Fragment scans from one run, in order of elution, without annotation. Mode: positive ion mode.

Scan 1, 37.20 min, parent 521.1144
128.9525 268
138.1621 225
149.0445 270
223.0628 724
236.2565 228
281.0502 999
299.0600 373
319.7209 223
449.3987 339
497.3517 239

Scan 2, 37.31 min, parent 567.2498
272.1512 38
273.1772 36
280.0733 30
335.1562 38
336.1721 59
337.1773 73
455.1512 41
509.2350 32
510.2734 285
511.2287 999

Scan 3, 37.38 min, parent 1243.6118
433.1942 23
510.3310 31
511.4522 59
565.3571 55
566.3743 46
621.3286 578
622.3934 999
623.3687 493
1034.5078 21
1088.2903 30

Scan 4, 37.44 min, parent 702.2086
184.0726 286
223.0628 92
266.9976 97
281.0489 155
341.0169 248
355.0678 520
359.0254 117
429.0874 89
644.2940 999
685.2271 116

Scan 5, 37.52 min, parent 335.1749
213.2411 48
215.1595 63
223.0532 198
243.1787 388
271.2053 253
277.1850 73
279.1183 999
281.1394 96
283.1470 43
317.3189 88

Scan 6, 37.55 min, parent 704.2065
222.9976 162
371.1414 230
373.1022 369
429.1253 209
430.1523 187
431.1496 568
445.1668 340
446.1639 279
447.1681 826
669.1022 999

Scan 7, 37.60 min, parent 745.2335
184.0099 999
540.1588 222
647.5853 195
660.3695 227
685.4103 634
686.4748 258
687.3681 150
689.3568 160
727.7408 229
728.6371 166

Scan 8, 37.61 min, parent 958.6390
215.1418 111
223.0508 204
271.2048 147
279.1137 251
335.1735 122
433.1502 101
453.1208 272
509.1828 999
565.2463 175
621.3075 884

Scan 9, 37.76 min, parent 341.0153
241.2014 28
270.3087 33
284.3181 51
303.3581 36
304.3393 35
305.3128 448
306.3160 48
323.3282 999
324.3784 168
325.0424 125

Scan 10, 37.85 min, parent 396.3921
128.9529 137
141.0694 36
143.0847 44
159.0799 101
175.0153 59
205.0406 68
223.0511 999
241.0618 255
284.3312 56
396.3928 54

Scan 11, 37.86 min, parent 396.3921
223.1370 854
241.1686 287
284.3292 174
306.3298 137
311.1217 190
337.3720 151
350.4314 145
354.4220 190
378.2867 999
379.3516 536

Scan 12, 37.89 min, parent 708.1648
184.0426 999

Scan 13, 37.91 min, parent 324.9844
97.1161 85
123.0536 62
247.3029 63
265.1500 186
267.1351 103
279.2892 93
289.3041 223
306.3524 259
307.2779 999
308.2988 88

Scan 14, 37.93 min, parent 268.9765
135.1243 59
163.1447 43
177.1541 44
186.9652 114
209.1419 64
215.2048 48
233.1742 402
234.2040 180
251.1627 999
252.2102 312

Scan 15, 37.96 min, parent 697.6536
323.3644 150
573.4867 112
577.6904 158
599.6346 999
600.6331 272
612.1693 139
655.4482 210
679.5312 423
680.5142 571
681.4613 149

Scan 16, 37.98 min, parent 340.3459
241.2090 28
242.2433 25
256.3186 25
284.3072 28
303.3239 40
304.3443 77
305.3125 470
322.3508 162
323.3270 999
324.9749 26

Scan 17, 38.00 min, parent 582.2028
371.0723 129
497.1803 24
503.0754 34
519.1461 999
522.3331 21
524.3875 36
526.2646 76
564.4733 76
565.5405 45

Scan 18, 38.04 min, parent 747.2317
183.9323 999
463.2931 138
465.4172 65
606.5110 98
648.9798 84
649.6363 111
662.1675 98
728.6250 164
729.5609 296
730.7895 69

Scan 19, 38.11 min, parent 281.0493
109.1006 5
245.2256 33
246.2296 7
263.2361 46
264.2392 11
265.0185 14
281.0501 999

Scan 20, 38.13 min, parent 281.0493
109.1335 35
121.1040 27
156.0685 28
175.1453 26
184.1495 52
221.1615 33
245.2278 358
246.2572 218
263.2029 999
264.2685 610

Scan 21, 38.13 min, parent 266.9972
95.0854 26
97.1009 17
109.1005 16
123.0809 20
169.0856 52
223.9778 203
224.9782 723
248.2450 41
249.1826 21
267.0007 999

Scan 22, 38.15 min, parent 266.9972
123.1029 139
151.0693 88
169.0351 256
179.1872 113
203.2240 86
207.2362 163
209.0837 96
231.2328 175
248.2493 830
249.1827 999

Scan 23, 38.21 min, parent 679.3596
465.3482 127
592.7609 106
595.1938 195
619.3742 107
623.2375 118
634.7495 178
643.8068 203
660.8682 185
661.6445 999
662.7053 699

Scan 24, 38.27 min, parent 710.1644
650.5106 567
691.5102 567
692.4879 999
693.6309 599

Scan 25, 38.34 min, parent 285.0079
102.0909 279
114.0906 273
164.9200 218
249.2481 999
267.2579 734

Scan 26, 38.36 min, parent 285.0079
165.1993 39
225.1715 45
247.2722 62
248.2280 52
249.2141 406
250.2162 36
266.2391 59
267.1838 999
268.2063 159
269.0034 113

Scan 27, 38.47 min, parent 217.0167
111.1331 89
115.0467 72
147.1814 64
155.0585 399
157.0880 999
158.0228 177
173.0398 447
175.1271 112
176.0536 53
199.2119 334

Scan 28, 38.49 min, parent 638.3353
128.9527 70
311.2951 56
355.8134 42
393.0833 119
489.6810 47
525.1791 82
526.1813 336
528.3601 42
581.2389 90
582.2438 999

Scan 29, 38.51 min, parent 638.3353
525.1955 38
526.2654 32
552.8649 43
578.1464 33
581.3556 182
582.2529 999
602.4224 34
620.5026 114
621.4852 139
629.5444 50

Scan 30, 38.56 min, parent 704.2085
183.9703 258
223.0410 187
357.1392 168
373.1013 366
429.1533 179
431.1413 479
445.1628 261
446.1308 197
447.1479 671
669.1387 999

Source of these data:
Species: Homo sapiens
Mass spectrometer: LTQ Orbitrap Velos
Method: lipidomics, positive mode
Material: Calu-3 2B4 cells
Time: 7 hours
Treatment: MERS-CoV delta4b mutant infection
Dataset: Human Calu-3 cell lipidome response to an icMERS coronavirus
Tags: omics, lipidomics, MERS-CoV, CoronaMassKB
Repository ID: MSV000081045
